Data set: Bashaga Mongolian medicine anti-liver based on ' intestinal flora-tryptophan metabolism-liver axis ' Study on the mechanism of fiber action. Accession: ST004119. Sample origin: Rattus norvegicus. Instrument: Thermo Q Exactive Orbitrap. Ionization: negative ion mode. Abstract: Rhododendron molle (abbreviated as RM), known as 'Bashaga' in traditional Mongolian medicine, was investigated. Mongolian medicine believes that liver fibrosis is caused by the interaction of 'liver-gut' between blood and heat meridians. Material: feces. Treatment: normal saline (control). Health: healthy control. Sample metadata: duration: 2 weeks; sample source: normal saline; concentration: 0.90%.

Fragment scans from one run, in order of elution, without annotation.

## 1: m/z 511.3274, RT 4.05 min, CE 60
# Very strong, >60%
88.124 100.864 233.074 421.324

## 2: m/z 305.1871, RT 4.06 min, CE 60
# Very strong, >60%
92.341
# Strong, 25-60%
59.012 73.823 74.095 77.151 95.583 107.289 116.279 125.285 189.914

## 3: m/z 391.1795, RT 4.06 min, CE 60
# Very strong, >60%
80.964
# Strong, 25-60%
79.956
# Medium, 5-25%
290.185 340.931

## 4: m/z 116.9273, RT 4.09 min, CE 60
# Very strong, >60%
99.924
# Medium, 5-25%
100.924 116.927

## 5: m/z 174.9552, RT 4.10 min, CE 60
# Very strong, >60%
90.970 118.965
# Strong, 25-60%
57.025 90.033

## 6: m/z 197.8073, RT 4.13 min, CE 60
# Very strong, >60%
162.838
# Strong, 25-60%
160.841
# Medium, 5-25%
61.987 85.058 103.919
# Weak, <5%
90.020 104.919

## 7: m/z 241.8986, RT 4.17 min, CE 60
# Very strong, >60%
103.919
# Medium, 5-25%
61.987

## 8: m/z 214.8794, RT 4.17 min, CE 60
# Very strong, >60%
122.893
# Strong, 25-60%
61.987
# Medium, 5-25%
144.008

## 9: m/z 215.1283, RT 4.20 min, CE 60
# Very strong, >60%
122.893
# Strong, 25-60%
61.987
# Medium, 5-25%
144.008

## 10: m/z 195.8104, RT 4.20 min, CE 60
# Very strong, >60%
103.919
# Medium, 5-25%
61.987 160.841

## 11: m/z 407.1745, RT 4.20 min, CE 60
# Very strong, >60%
80.964

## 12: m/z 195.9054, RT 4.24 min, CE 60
# Very strong, >60%
103.919
# Medium, 5-25%
61.987 160.841

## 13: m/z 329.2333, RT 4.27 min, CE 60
# Very strong, >60%
66.596 92.341 92.346 202.200
# Strong, 25-60%
52.858 57.590 73.978

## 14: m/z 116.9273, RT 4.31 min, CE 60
# Very strong, >60%
99.924
# Medium, 5-25%
100.924 116.927

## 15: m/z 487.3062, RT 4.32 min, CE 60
# Very strong, >60%
96.959
# Strong, 25-60%
92.342
# Medium, 5-25%
58.577 131.668 156.250 200.834 254.436 272.678 347.058

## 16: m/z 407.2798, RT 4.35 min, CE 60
# Very strong, >60%
80.964 407.279
# Medium, 5-25%
96.958 298.285 353.992 366.663

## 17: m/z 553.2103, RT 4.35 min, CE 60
# Very strong, >60%
96.959
# Medium, 5-25%
76.031 79.956 193.894 196.016 230.019 362.401

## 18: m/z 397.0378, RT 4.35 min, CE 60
# Very strong, >60%
107.049
# Strong, 25-60%
81.077 186.780 203.069

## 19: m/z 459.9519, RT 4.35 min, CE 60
# Very strong, >60%
162.839
# Strong, 25-60%
249.210
# Medium, 5-25%
51.071 67.030 244.054 362.290 407.431

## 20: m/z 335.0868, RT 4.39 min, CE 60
# Very strong, >60%
92.343
# Strong, 25-60%
56.150 61.758 63.250 66.150 68.307 78.582 198.947 303.563

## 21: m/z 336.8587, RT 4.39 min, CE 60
# Very strong, >60%
61.369 71.849 78.156 87.924 107.508 109.633 118.807 174.042 235.187
# Strong, 25-60%
52.562

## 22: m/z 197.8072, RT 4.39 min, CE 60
# Very strong, >60%
162.838
# Strong, 25-60%
160.841
# Medium, 5-25%
61.987
# Weak, <5%
103.919

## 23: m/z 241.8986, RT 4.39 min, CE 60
# Very strong, >60%
103.919
# Medium, 5-25%
61.987

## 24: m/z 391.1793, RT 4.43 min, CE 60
# Very strong, >60%
80.964
# Medium, 5-25%
52.917 79.956 312.382 365.207

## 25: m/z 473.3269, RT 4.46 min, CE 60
# Very strong, >60%
92.342 165.782
# Strong, 25-60%
61.999 84.178 87.651 111.268 185.118 262.667 403.198

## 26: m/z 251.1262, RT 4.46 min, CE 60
# Very strong, >60%
87.841 88.733 92.342 158.193 183.139
# Strong, 25-60%
64.086 64.747

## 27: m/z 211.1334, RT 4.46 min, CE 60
# Very strong, >60%
92.344
# Medium, 5-25%
55.214 59.126 62.707 62.853 74.906 91.411 143.540 186.856

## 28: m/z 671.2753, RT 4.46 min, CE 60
# Very strong, >60%
80.964
# Medium, 5-25%
76.035 301.060 383.102 432.909 649.245

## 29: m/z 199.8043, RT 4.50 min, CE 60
# Very strong, >60%
162.838 164.835
# Medium, 5-25%
61.987 66.075 184.866

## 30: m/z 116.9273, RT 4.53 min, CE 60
# Very strong, >60%
99.924
# Medium, 5-25%
100.924 116.927

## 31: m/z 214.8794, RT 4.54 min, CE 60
# Very strong, >60%
122.893
# Strong, 25-60%
61.987
# Medium, 5-25%
144.008

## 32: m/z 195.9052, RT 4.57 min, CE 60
# Very strong, >60%
103.919
# Strong, 25-60%
160.841
# Medium, 5-25%
61.987

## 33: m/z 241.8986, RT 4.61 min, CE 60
# Very strong, >60%
103.919
# Medium, 5-25%
61.987

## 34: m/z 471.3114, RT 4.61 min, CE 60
# Very strong, >60%
96.959 262.163 263.048 368.433
# Strong, 25-60%
132.011 313.243

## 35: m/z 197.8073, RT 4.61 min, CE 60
# Very strong, >60%
162.838
# Strong, 25-60%
160.841
# Medium, 5-25%
61.987

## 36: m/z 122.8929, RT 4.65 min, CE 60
# Very strong, >60%
53.274 67.124 72.186 72.494 88.365 103.968

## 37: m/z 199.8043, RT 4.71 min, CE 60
# Very strong, >60%
162.838 164.835
# Medium, 5-25%
61.987 107.994

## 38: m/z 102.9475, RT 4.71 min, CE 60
# Very strong, >60%
65.686 87.323 87.924 92.345

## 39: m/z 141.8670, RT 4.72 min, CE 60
# Very strong, >60%
54.227 55.347 57.234 91.707 97.683 121.232 134.368 138.988

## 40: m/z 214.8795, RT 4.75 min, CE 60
# Very strong, >60%
122.893
# Strong, 25-60%
61.987
# Medium, 5-25%
144.008

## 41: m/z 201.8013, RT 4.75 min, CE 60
# Very strong, >60%
164.835
# Strong, 25-60%
92.343 165.705 166.832
# Medium, 5-25%
55.227 86.622

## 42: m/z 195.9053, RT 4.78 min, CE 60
# Very strong, >60%
103.919
# Strong, 25-60%
160.841
# Medium, 5-25%
61.987

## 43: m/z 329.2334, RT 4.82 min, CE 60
# Very strong, >60%
91.924 220.224 223.268 230.077 269.168 288.731

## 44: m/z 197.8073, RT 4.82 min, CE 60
# Very strong, >60%
162.838
# Strong, 25-60%
160.841
# Medium, 5-25%
61.987

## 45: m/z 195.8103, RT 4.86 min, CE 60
# Very strong, >60%
103.919
# Strong, 25-60%
160.841
# Medium, 5-25%
61.987

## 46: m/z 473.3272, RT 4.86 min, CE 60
# Very strong, >60%
58.220 69.340 71.828 155.166 266.667

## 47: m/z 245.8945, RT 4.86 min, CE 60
# Very strong, >60%
61.987
# Medium, 5-25%
63.559 82.002 92.341 127.693 168.782
# Weak, <5%
52.152 55.682 58.205 64.040

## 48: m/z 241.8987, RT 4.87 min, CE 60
# Very strong, >60%
103.919
# Medium, 5-25%
61.987

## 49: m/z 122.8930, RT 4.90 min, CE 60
# Very strong, >60%
60.005 60.958 69.990 83.999 92.900 97.921 105.933 117.074 120.110 121.091

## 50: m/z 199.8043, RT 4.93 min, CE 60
# Very strong, >60%
162.838 164.835
# Medium, 5-25%
61.987 117.154 193.084

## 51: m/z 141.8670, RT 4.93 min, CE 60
# Very strong, >60%
55.516 67.248 91.656 112.873

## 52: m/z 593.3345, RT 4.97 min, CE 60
# Very strong, >60%
123.916 217.799 219.150 548.359 551.404

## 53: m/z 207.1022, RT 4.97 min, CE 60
# Very strong, >60%
61.987
# Medium, 5-25%
65.038 84.957 87.924 149.060 177.055
# Weak, <5%
61.931 73.908 115.139 121.099

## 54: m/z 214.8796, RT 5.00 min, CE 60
# Very strong, >60%
61.987 122.893
# Medium, 5-25%
144.008

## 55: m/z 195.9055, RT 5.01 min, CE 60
# Very strong, >60%
103.919
# Strong, 25-60%
160.841
# Medium, 5-25%
61.987

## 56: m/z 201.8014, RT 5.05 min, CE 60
# Very strong, >60%
164.835
# Strong, 25-60%
108.690 114.262 142.902
# Medium, 5-25%
69.824 137.891

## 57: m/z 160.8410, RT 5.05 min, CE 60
# Very strong, >60%
118.028
# Strong, 25-60%
61.987 78.009 78.063 154.178 155.022

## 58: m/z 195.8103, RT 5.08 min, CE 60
# Very strong, >60%
103.919
# Strong, 25-60%
160.841
# Medium, 5-25%
61.987

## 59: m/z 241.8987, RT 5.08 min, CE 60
# Very strong, >60%
103.919
# Medium, 5-25%
61.987

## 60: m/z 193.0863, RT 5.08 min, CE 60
# Very strong, >60%
101.924 177.055
# Strong, 25-60%
61.987
# Medium, 5-25%
97.992 106.093 158.845 193.086
